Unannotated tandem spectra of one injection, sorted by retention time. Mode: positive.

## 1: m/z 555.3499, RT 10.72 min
98.0844 (571)
278.1532 (785)
289.1180 (880)
291.0725 (470)
300.1660 (999)
309.0873 (500)
364.2904 (369)
397.2336 (392)
430.1566 (404)
469.2406 (375)
534.2226 (494)
535.2499 (375)
537.2131 (523)
553.2657 (535)

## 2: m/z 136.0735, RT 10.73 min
62.8162 (143)
69.3935 (50)
70.6389 (143)
91.0504 (999)

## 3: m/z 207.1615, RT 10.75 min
89.0534 (456)
95.0524 (782)
103.0484 (402)
107.0432 (782)
108.0429 (999)
109.0695 (912)
111.0796 (489)
118.0636 (619)
123.0521 (413)
130.0760 (391)
130.1309 (586)
134.0886 (434)
147.0588 (423)
149.0996 (391)

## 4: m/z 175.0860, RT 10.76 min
89.0346 (201)
103.0704 (194)
104.0481 (917)
105.0543 (686)
106.0369 (428)
107.0462 (536)
117.0435 (320)
118.0681 (999)
120.0415 (295)
128.0458 (367)
131.0599 (309)
132.0604 (194)
147.0747 (259)
175.0859 (769)

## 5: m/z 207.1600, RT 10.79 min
89.0513 (210)
95.0709 (473)
102.9339 (63)
105.0256 (515)
107.0641 (505)
108.0689 (431)
109.0798 (400)
109.1200 (358)
123.0769 (221)
128.1147 (558)
133.0747 (999)
149.1027 (715)
156.9982 (105)

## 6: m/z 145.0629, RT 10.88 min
91.0507 (630)
112.0229 (868)
113.0285 (488)
115.0501 (999)
116.0660 (369)
117.0644 (589)
126.0403 (339)
127.0393 (208)
137.1678 (54)

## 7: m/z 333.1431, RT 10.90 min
93.0538 (16)
94.0597 (21)
96.0763 (14)
107.0621 (14)
108.0787 (37)
122.0910 (17)
123.0349 (15)
271.1246 (13)
273.1242 (66)
274.1303 (14)
315.1146 (14)
317.1237 (13)
331.2104 (253)
333.1435 (999)

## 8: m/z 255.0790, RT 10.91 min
91.0471 (94)
92.0443 (117)
100.0194 (49)
104.0537 (60)
105.0641 (45)
106.0265 (307)
108.0388 (68)
109.0349 (75)
112.0772 (73)
120.0439 (999)
121.0389 (196)
137.0833 (39)
166.0471 (66)
178.1096 (40)

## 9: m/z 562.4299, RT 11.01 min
98.0939 (157)
269.0926 (27)
398.3387 (42)
560.3939 (999)

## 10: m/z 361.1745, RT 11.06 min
93.0534 (16)
94.0608 (15)
105.0643 (10)
106.0613 (12)
108.0771 (74)
109.0810 (12)
122.0932 (21)
123.0437 (13)
135.0317 (17)
178.0516 (11)
273.1216 (179)
274.1245 (42)
343.1626 (11)
361.1754 (999)

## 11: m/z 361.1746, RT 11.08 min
93.0564 (18)
94.0614 (18)
95.0496 (8)
96.0763 (12)
107.0759 (11)
108.0786 (63)
109.0753 (10)
122.0884 (13)
123.0455 (9)
135.0349 (15)
178.0565 (8)
273.1221 (196)
274.1221 (36)
361.1749 (999)

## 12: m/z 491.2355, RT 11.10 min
257.1279 (46)
275.1383 (40)
359.1955 (999)
360.1991 (211)
361.1985 (39)
491.2365 (130)

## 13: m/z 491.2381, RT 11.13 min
257.1266 (41)
275.1376 (46)
359.1957 (999)
360.1980 (189)
361.2022 (31)
491.2368 (146)

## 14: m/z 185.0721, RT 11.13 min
102.0390 (80)
103.0488 (445)
105.0687 (63)
113.0377 (999)
114.0386 (535)
115.0527 (228)
116.0537 (133)
126.0380 (84)
130.0592 (187)
131.0613 (64)
140.0517 (557)
141.0686 (63)
155.0884 (64)
167.0576 (137)

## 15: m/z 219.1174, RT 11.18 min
103.0411 (292)
104.0500 (185)
105.0341 (141)
106.0281 (352)
107.0384 (999)
108.0426 (959)
109.0534 (91)
119.0574 (74)
131.0375 (104)
132.0441 (148)
133.0511 (109)
134.0541 (166)
136.0367 (380)
148.0612 (183)

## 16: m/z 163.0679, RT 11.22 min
91.0509 (999)
91.9577 (57)
92.9613 (49)
96.0806 (133)
103.0480 (76)
105.0729 (794)
106.0705 (171)
107.0665 (163)
108.0825 (53)
116.0563 (224)
117.0732 (338)
119.0897 (137)
128.0574 (152)
145.0668 (285)

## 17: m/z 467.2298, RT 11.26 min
106.0250 (126)
259.1023 (207)
289.1497 (329)
295.1141 (265)
317.1473 (999)
318.1561 (242)
338.1256 (171)
359.1220 (140)
393.1617 (120)
409.1273 (107)
438.1578 (126)
449.1686 (164)
452.1250 (138)
465.2268 (280)

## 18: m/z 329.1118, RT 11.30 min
91.0432 (58)
119.0804 (58)
144.0829 (59)
270.0606 (130)
285.0842 (104)
292.1765 (142)
295.0407 (211)
296.0858 (130)
298.0616 (130)
310.1794 (190)
312.0646 (87)
313.0559 (156)
314.0841 (162)
329.1163 (999)

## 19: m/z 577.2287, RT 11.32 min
96.0776 (111)
271.1295 (34)
289.1200 (999)
290.1226 (173)
291.1270 (25)

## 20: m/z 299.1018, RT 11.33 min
91.0528 (27)
105.0684 (35)
106.0670 (18)
115.0505 (18)
119.0570 (17)
128.0502 (20)
255.0760 (63)
265.0666 (36)
266.0714 (26)
280.0993 (23)
283.0740 (155)
284.0806 (66)
285.0764 (44)
299.1004 (999)

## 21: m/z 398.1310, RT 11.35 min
98.0908 (750)
105.0670 (473)
130.0560 (562)
246.0993 (703)
261.1384 (503)
279.1178 (443)
286.0817 (437)
296.0884 (455)
305.2261 (834)
356.1874 (420)
379.1581 (437)
380.1555 (999)
381.2177 (491)
396.2545 (721)

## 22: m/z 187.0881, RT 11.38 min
90.9846 (30)
91.0511 (862)
103.0546 (122)
115.0389 (59)
117.0543 (159)
118.0616 (999)
119.0719 (153)
129.0495 (112)
143.0775 (89)
144.1421 (73)
159.0859 (61)

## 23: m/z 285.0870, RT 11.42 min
106.0257 (7)
107.0361 (105)
108.0423 (14)
135.0343 (11)
170.0622 (7)
213.0683 (36)
270.0635 (200)
271.0692 (43)
272.0712 (6)
285.0874 (999)

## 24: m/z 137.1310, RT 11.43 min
91.0519 (999)
92.0490 (139)
93.0466 (194)
107.0714 (351)

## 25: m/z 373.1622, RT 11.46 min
91.0542 (355)
104.0562 (232)
105.0351 (235)
108.0845 (208)
119.0466 (534)
130.0627 (999)
131.0645 (211)
136.0287 (241)
273.1189 (869)
274.1269 (385)
354.1270 (241)
354.2451 (241)
357.1530 (227)
371.1895 (481)

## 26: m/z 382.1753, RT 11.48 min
97.0764 (30)
105.0750 (44)
110.0597 (30)
123.0505 (101)
135.0483 (37)
144.0751 (43)
150.0568 (54)
159.0600 (32)
247.1098 (372)
248.1125 (43)
290.0608 (29)
380.1626 (32)
380.2810 (96)
382.1756 (999)

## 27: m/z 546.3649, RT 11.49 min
98.0929 (77)
262.0680 (20)
284.1409 (23)
285.0986 (32)
289.1476 (23)
333.1819 (20)
395.3053 (19)
411.3353 (91)
528.3264 (22)
529.1656 (21)
529.3439 (67)
530.3417 (20)
544.3594 (188)
546.3672 (999)

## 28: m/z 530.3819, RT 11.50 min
98.0922 (92)
276.1543 (18)
306.0858 (22)
313.1050 (23)
354.1307 (16)
366.1357 (19)
398.3365 (44)
399.3327 (35)
419.1350 (26)
472.1863 (19)
515.2375 (18)
528.2062 (40)
528.3604 (93)
530.3793 (999)

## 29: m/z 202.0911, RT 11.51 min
91.0629 (423)
95.0817 (205)
102.0463 (325)
103.0635 (232)
104.0512 (330)
105.0655 (242)
115.0604 (999)
116.0609 (655)
117.0554 (390)
118.0490 (288)
130.0498 (251)
142.0591 (246)
143.0700 (502)
146.0741 (218)

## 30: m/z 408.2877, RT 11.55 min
98.0930 (69)
104.0561 (8)
118.0622 (9)
119.0863 (11)
120.0449 (13)
334.1205 (10)
335.2369 (20)
358.1916 (8)
365.2660 (19)
376.1261 (8)
389.1746 (12)
390.1337 (10)
391.1134 (16)
408.2893 (999)

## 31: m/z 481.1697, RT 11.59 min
93.0520 (97)
96.0773 (74)
108.0792 (777)
109.0802 (41)
259.0773 (39)
282.0315 (43)
314.0871 (62)
316.1045 (44)
332.0771 (76)
421.1334 (48)
438.1711 (135)
465.1530 (39)
479.2061 (119)
481.1717 (999)

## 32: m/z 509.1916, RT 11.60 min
96.0791 (33)
103.0450 (30)
108.0796 (46)
110.0991 (29)
280.0627 (33)
289.1136 (47)
308.1063 (28)
372.1338 (32)
386.0995 (33)
473.1736 (41)
491.1729 (36)
492.1713 (40)
507.2380 (33)
509.1917 (999)

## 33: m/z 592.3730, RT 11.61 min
287.1264 (59)
289.1176 (42)
290.1676 (44)
292.1942 (74)
305.1454 (83)
324.2085 (93)
405.2125 (60)
459.2643 (43)
556.3700 (74)
557.3517 (54)
574.3408 (127)
575.3536 (62)
578.2336 (43)
592.3734 (999)

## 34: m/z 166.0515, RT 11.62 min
92.0521 (273)
95.0384 (393)
96.0273 (115)
108.0446 (300)
110.0417 (33)
110.0946 (158)
123.0294 (999)
151.0334 (197)
152.0258 (153)
166.0502 (491)

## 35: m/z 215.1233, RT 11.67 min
91.0507 (25)
97.0730 (42)
103.0496 (20)
109.0753 (999)
110.0793 (77)
115.0544 (135)
137.0704 (636)
138.0733 (76)

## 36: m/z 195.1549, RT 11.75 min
91.0507 (318)
94.0621 (370)
95.0448 (389)
107.0677 (616)
108.0783 (999)
110.0707 (571)
111.0084 (311)
121.0719 (811)
123.0286 (578)
134.0816 (474)
135.0878 (279)
136.1053 (629)
140.1098 (331)
177.1358 (292)

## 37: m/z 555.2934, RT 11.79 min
279.1319 (61)
285.0479 (56)
289.1482 (191)
293.2029 (62)
295.0782 (54)
309.1507 (80)
317.1471 (343)
318.1384 (64)
319.1331 (84)
419.1734 (62)
538.1862 (92)
553.2137 (73)
553.3398 (69)
555.2870 (999)

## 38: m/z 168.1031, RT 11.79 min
94.0250 (603)
104.0555 (434)
108.0776 (999)
114.0518 (160)
115.0493 (405)

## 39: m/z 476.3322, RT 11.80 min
96.0826 (87)
120.0481 (76)
296.2390 (100)
297.1391 (70)
300.1771 (71)
303.1037 (74)
305.1242 (79)
307.0700 (121)
444.3135 (212)
445.2959 (89)
460.1638 (79)
474.2414 (111)
474.3526 (97)
476.3300 (999)

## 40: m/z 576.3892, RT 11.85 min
150.1249 (19)
280.0885 (20)
293.1581 (22)
308.1401 (16)
338.0818 (15)
418.1291 (15)
419.2238 (16)
457.1209 (25)
544.3753 (27)
558.3582 (118)
560.2171 (18)
560.3916 (25)
574.3856 (99)
576.3853 (999)

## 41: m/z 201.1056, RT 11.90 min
91.0494 (910)
92.0470 (323)
103.0701 (383)
104.0544 (463)
105.0670 (927)
107.0489 (999)
115.0600 (922)
117.0597 (676)
118.0557 (302)
120.0411 (659)
128.0560 (272)
130.0624 (501)
131.0679 (268)
201.1069 (527)

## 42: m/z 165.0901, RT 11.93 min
91.0481 (99)
92.0507 (181)
96.0418 (108)
97.0035 (228)
103.0388 (172)
105.0756 (999)
106.0733 (207)
116.0623 (211)
117.0715 (125)
122.0526 (181)
123.0286 (177)
127.0467 (237)
129.0646 (190)
155.0587 (134)

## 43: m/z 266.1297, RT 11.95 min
91.0472 (224)
103.0502 (414)
104.0505 (173)
105.0659 (152)
118.0624 (133)
120.0442 (142)
123.0289 (149)
128.0467 (106)
130.0629 (999)
132.0473 (121)
137.0583 (111)
167.0596 (137)
249.1026 (325)
250.1046 (228)

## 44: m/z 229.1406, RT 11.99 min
91.0479 (21)
94.0615 (99)
95.0570 (61)
104.0505 (20)
105.0327 (42)
107.0504 (999)
108.0557 (129)
117.0654 (24)
121.0755 (448)
122.0820 (641)
123.0893 (400)
124.0945 (22)
135.0901 (20)
229.1381 (57)

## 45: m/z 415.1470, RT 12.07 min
96.0810 (128)
98.0931 (738)
99.0955 (84)
107.0897 (54)
113.0189 (59)
278.0648 (170)
302.0706 (85)
320.0785 (370)
382.2968 (61)
396.3196 (59)
398.3332 (59)
413.2153 (106)
413.3185 (159)
415.1514 (999)

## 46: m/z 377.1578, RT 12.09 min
96.0716 (38)
162.0185 (39)
264.0766 (43)
321.1844 (43)
334.1001 (72)
345.2568 (50)
350.1533 (56)
357.1336 (100)
358.2213 (54)
359.1610 (999)
360.1574 (302)
361.2019 (41)
362.1225 (49)
375.1755 (131)

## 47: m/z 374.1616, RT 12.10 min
171.0620 (146)
263.0723 (148)
271.1340 (162)
301.1165 (176)
319.2289 (187)
343.1652 (283)
344.1870 (209)
354.2301 (258)
355.1582 (192)
356.1130 (233)
357.1827 (176)
358.1392 (206)
359.1717 (999)
372.1584 (659)

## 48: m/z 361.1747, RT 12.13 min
95.0467 (45)
96.0780 (25)
108.0723 (38)
123.0418 (44)
135.0278 (24)
178.0494 (20)
273.1216 (999)
274.1263 (170)
343.1793 (24)
345.1836 (21)
359.1877 (45)
361.1724 (363)

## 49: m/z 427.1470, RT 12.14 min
98.0901 (21)
105.0559 (18)
114.0903 (95)
260.2374 (24)
273.1150 (24)
312.1064 (9)
382.3007 (13)
395.1233 (15)
410.1573 (8)
411.1266 (8)
412.3167 (12)
425.2011 (11)
425.2215 (12)
427.1501 (999)

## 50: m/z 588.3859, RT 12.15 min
98.0953 (102)
287.1031 (256)
288.0993 (23)
288.1875 (35)
324.2104 (65)
325.2109 (22)
352.2315 (24)
363.1432 (26)
408.0963 (22)
456.2680 (68)
570.1730 (26)
572.1755 (25)
586.1940 (40)
588.3842 (999)

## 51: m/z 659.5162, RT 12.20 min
107.0866 (55)
212.1605 (44)
273.1238 (42)
276.2307 (188)
277.2186 (189)
287.1035 (42)
294.2444 (999)
295.2451 (242)
312.2549 (102)
330.1801 (67)
332.2218 (85)
352.2373 (104)
361.1743 (123)
645.3898 (54)

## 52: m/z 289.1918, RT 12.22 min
94.0585 (59)
95.0788 (59)
105.0740 (96)
120.0405 (50)
121.0557 (76)
123.0280 (52)
135.0322 (52)
260.0826 (66)
271.1777 (193)
272.0620 (85)
272.1740 (80)
273.1826 (430)
274.1855 (51)
287.1032 (999)

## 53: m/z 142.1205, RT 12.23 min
97.0947 (597)
99.0615 (489)
100.0765 (467)
111.9281 (54)
112.0121 (434)
113.0438 (999)
114.0405 (337)

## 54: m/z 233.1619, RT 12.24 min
91.0538 (235)
98.0583 (399)
100.0730 (244)
105.0695 (999)
107.0670 (202)
109.0656 (502)
115.0569 (427)
117.0666 (361)
119.0774 (366)
121.0822 (244)
124.0868 (220)
125.0515 (202)
130.0598 (281)
145.0820 (300)

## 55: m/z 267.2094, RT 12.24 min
91.0499 (572)
95.0804 (454)
103.0497 (197)
105.0675 (999)
107.0840 (487)
109.0602 (324)
111.0760 (351)
121.0673 (286)
123.0809 (203)
129.0673 (182)
137.0664 (189)
145.1001 (163)
149.1000 (210)
233.1526 (186)

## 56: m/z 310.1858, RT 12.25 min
91.0509 (113)
95.0786 (138)
105.0671 (364)
107.0812 (237)
109.1018 (218)
119.0840 (271)
121.0967 (90)
144.0807 (90)
273.1853 (999)
274.1930 (347)
275.1945 (163)
277.2161 (844)
292.1706 (91)
294.2363 (98)

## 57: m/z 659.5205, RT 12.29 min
95.0807 (48)
107.0848 (83)
109.1005 (454)
119.0834 (61)
121.1012 (57)
149.1319 (43)
172.1348 (122)
173.1235 (70)
276.2330 (98)
277.2180 (196)
278.2237 (45)
294.2433 (999)
295.2447 (213)
312.2517 (116)

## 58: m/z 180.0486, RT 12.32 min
91.0508 (854)
104.0492 (216)
107.0376 (241)
109.0115 (999)
109.0610 (662)
115.0509 (333)
117.0539 (234)
118.0718 (407)
120.0160 (262)
122.0757 (259)
136.0229 (397)
137.0221 (269)
147.0801 (450)
180.0507 (273)

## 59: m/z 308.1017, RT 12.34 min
103.0479 (21)
105.0703 (29)
117.0811 (20)
119.0832 (45)
123.0261 (58)
265.0637 (30)
273.1836 (223)
274.1905 (21)
275.1901 (21)
276.0610 (20)
293.0772 (103)
294.0701 (48)
295.0758 (38)
308.1037 (999)

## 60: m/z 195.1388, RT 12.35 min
91.0489 (999)
104.0465 (398)
105.0825 (500)
106.0505 (459)
107.0834 (744)
108.0075 (438)
109.0168 (642)
120.0612 (398)
121.0961 (418)
125.0695 (377)
128.0462 (428)
136.0074 (438)
148.0703 (377)
150.1250 (479)

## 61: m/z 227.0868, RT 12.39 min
91.0511 (207)
95.0614 (176)
100.0730 (179)
102.0416 (305)
103.0516 (527)
104.0519 (305)
107.0745 (410)
110.0554 (296)
115.0488 (216)
128.0515 (456)
129.0520 (308)
130.0534 (210)
140.0491 (999)
154.0634 (290)

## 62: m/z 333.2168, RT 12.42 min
104.0477 (67)
105.0260 (51)
132.0456 (128)
144.0691 (46)
273.1305 (138)
274.1764 (101)
290.1141 (61)
301.1822 (77)
313.1609 (89)
314.0924 (71)
316.0788 (99)
318.0686 (58)
331.1661 (415)
333.2118 (999)

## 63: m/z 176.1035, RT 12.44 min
89.0384 (194)
91.0512 (580)
93.0438 (164)
96.0446 (178)
98.0583 (999)
103.0523 (131)
107.0810 (168)
115.0503 (322)
116.0505 (215)
120.0742 (121)
130.0620 (241)
131.0861 (375)
140.0457 (137)
150.0839 (174)

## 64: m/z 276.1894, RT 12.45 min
91.0502 (622)
93.0654 (226)
95.0796 (386)
103.0517 (391)
105.0686 (999)
107.0780 (391)
110.0285 (349)
115.0542 (368)
117.0508 (283)
119.0915 (231)
130.0750 (231)
133.0954 (358)
257.1709 (259)
259.1747 (386)

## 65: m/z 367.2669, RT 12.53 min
95.0045 (486)
139.0343 (451)
283.1499 (557)
290.2135 (451)
306.0895 (707)
316.2322 (805)
321.0743 (478)
323.1826 (840)
331.1268 (521)
333.2251 (858)
349.0833 (973)
350.1520 (937)
351.1970 (460)
365.2011 (999)

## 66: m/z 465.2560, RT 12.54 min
271.1429 (440)
272.1501 (93)
286.0887 (37)
294.1271 (36)
295.2306 (47)
315.1757 (153)
327.0990 (33)
329.1495 (33)
358.1110 (40)
391.1516 (34)
432.1683 (34)
446.2025 (42)
463.2138 (50)
465.2601 (999)

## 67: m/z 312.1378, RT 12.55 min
91.0509 (175)
101.0587 (86)
103.0568 (89)
105.0655 (91)
107.0775 (175)
109.1015 (72)
117.0717 (98)
130.0619 (97)
144.0788 (191)
172.0824 (125)
277.1995 (89)
294.1708 (166)
295.0960 (127)
310.1805 (999)

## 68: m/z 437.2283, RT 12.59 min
107.0889 (67)
259.1399 (157)
271.0960 (72)
273.0947 (59)
287.1383 (665)
288.1480 (90)
331.1728 (154)
357.1808 (86)
371.1309 (69)
417.2444 (67)
419.1500 (86)
420.2486 (59)
435.2252 (72)
437.2260 (999)

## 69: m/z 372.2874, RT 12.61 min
96.0769 (613)
105.0696 (572)
107.0505 (634)
123.1130 (475)
259.1965 (441)
311.1665 (461)
319.2384 (772)
330.1484 (455)
337.2473 (565)
353.1480 (703)
354.2769 (896)
355.2645 (999)
370.2173 (523)
372.2907 (792)

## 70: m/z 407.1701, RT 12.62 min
107.0800 (28)
129.0670 (20)
259.0992 (20)
332.1048 (24)
333.1105 (26)
337.2538 (78)
354.2771 (220)
355.2725 (40)
365.0990 (18)
372.2901 (26)
390.1444 (210)
391.1462 (50)
405.2409 (31)
407.1721 (999)

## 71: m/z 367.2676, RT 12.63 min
117.0857 (455)
121.0687 (490)
264.0938 (604)
269.0514 (460)
303.1145 (999)
320.1046 (460)
333.1144 (789)
348.1154 (813)
349.1367 (771)
350.0982 (574)
351.0603 (778)
351.1607 (592)
365.1452 (802)
365.2438 (736)

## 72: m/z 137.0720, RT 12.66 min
91.0510 (999)
92.0513 (602)
93.0605 (246)
120.0505 (383)

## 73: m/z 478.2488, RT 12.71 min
117.0528 (124)
286.1294 (143)
292.1831 (217)
303.0929 (132)
310.1779 (999)
311.1754 (163)
345.1278 (165)
380.3292 (558)
381.3376 (228)
398.3357 (267)
459.1345 (127)
476.2027 (217)
476.3640 (243)
478.2540 (971)

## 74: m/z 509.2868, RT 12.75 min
161.0737 (34)
271.1434 (327)
272.1339 (33)
298.1236 (30)
315.1756 (152)
316.1819 (29)
337.1275 (24)
373.1791 (25)
412.1153 (73)
449.2004 (28)
473.1493 (23)
507.1861 (59)
507.3210 (41)
509.2838 (999)

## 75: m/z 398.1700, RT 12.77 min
98.0935 (112)
108.0751 (40)
120.0482 (24)
261.1167 (30)
273.1177 (131)
303.0980 (70)
364.2931 (48)
381.2141 (22)
396.1442 (21)
396.3261 (999)
398.1730 (472)

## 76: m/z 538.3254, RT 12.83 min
98.0915 (39)
252.0891 (26)
291.1180 (26)
321.0858 (28)
328.1207 (30)
380.3195 (25)
468.2444 (31)
486.2869 (32)
503.2809 (43)
504.2900 (25)
520.3058 (189)
521.3118 (103)
536.2328 (48)
538.3246 (999)

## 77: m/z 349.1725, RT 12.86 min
105.0574 (123)
106.0695 (228)
108.0675 (101)
120.0543 (87)
132.0412 (201)
149.0676 (242)
265.1252 (441)
266.1215 (183)
273.1172 (121)
298.1148 (135)
316.1354 (98)
332.1489 (999)
333.1497 (344)
347.1564 (560)

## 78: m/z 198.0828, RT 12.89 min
91.0483 (53)
96.0361 (84)
97.0389 (58)
98.0546 (60)
103.0500 (61)
109.0079 (57)
112.0398 (999)
113.0410 (413)
123.0312 (57)
124.0358 (55)
127.0570 (127)
128.0606 (118)
154.1066 (63)
182.0568 (56)

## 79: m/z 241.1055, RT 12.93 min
92.0431 (65)
107.0793 (101)
113.0305 (115)
115.0518 (499)
129.0705 (72)
139.0720 (79)
140.0540 (999)
141.0541 (92)
156.0998 (60)
167.0604 (211)
169.0734 (106)
174.1249 (69)
211.0894 (59)
223.0796 (96)

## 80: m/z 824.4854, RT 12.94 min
398.3402 (999)
399.3457 (731)
400.3455 (134)
427.1530 (117)
428.1563 (49)
429.1470 (29)

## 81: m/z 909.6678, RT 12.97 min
398.3407 (724)
399.3447 (999)
400.3476 (493)
401.3582 (41)

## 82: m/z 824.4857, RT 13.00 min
398.3414 (999)
399.3434 (610)
400.3362 (66)
427.1549 (110)
428.1492 (34)
429.1603 (30)

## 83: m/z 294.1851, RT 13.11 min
95.0798 (100)
103.0491 (183)
115.0542 (150)
116.0726 (66)
117.0628 (351)
118.0639 (270)
128.0528 (85)
130.0510 (80)
135.1165 (69)
143.0818 (134)
144.0825 (885)
172.0761 (688)
173.0745 (105)
294.1836 (999)

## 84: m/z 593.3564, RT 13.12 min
118.0629 (59)
133.0502 (53)
134.0691 (51)
144.0826 (89)
160.0824 (142)
188.0748 (999)
189.0752 (150)
353.2402 (60)
388.2794 (87)
389.2846 (78)
398.3407 (48)
406.2899 (91)
407.2918 (52)
591.3943 (41)

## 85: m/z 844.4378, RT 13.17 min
332.0778 (58)
439.1492 (999)
440.1518 (853)
441.1567 (148)
442.1782 (53)

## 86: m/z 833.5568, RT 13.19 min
314.1737 (34)
398.3404 (999)
399.3387 (237)
400.3260 (46)
406.3957 (26)
407.3002 (36)
428.2705 (662)
429.2787 (571)
430.2477 (57)
431.1469 (57)
431.3027 (27)
439.1526 (124)
446.2814 (23)
469.2895 (54)

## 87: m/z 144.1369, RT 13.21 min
95.0006 (326)
102.0844 (999)
103.0929 (253)
109.1030 (427)
111.0713 (319)

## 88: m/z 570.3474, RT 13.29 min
258.1021 (30)
287.1429 (65)
298.1566 (33)
352.2501 (35)
499.2977 (28)
500.2756 (48)
534.3152 (53)
535.3340 (28)
550.3226 (70)
552.3428 (103)
553.3339 (41)
554.3477 (42)
568.3265 (122)
570.3495 (999)

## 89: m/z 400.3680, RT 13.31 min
98.0933 (376)
99.0964 (38)
105.0670 (21)
126.1258 (28)
398.3416 (999)

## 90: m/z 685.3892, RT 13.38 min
271.1422 (339)
277.1250 (67)
316.1887 (65)
330.1969 (53)
353.1224 (76)
359.1676 (60)
367.2028 (71)
385.1891 (57)
398.1764 (66)
400.3571 (402)
401.3651 (73)
414.3343 (94)
683.3449 (58)
685.3894 (999)

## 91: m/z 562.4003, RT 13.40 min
98.0961 (76)
99.0963 (15)
328.2981 (68)
329.2973 (29)
332.0888 (16)
342.3308 (17)
356.3285 (35)
397.3658 (29)
398.3491 (14)
448.2683 (18)
545.3643 (35)
546.3643 (25)
560.3849 (75)
562.3982 (999)

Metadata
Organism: Bacteria (unidentified marine isolate)
MS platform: micrOTOF-Q II
Preparation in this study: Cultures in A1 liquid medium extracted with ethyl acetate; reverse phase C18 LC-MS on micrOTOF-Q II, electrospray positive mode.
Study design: Marine bacteria isolates were grown in A1 liquid medium and extracted with ethyl acetate for molecular networking. Isolates are annotated with insecticidal and cytotoxic activity and origin.
Insecticidal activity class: C
Material: bacterial culture extract
Extract: ethyl acetate
Method: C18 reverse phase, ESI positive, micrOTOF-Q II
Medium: A1 liquid medium
Dataset: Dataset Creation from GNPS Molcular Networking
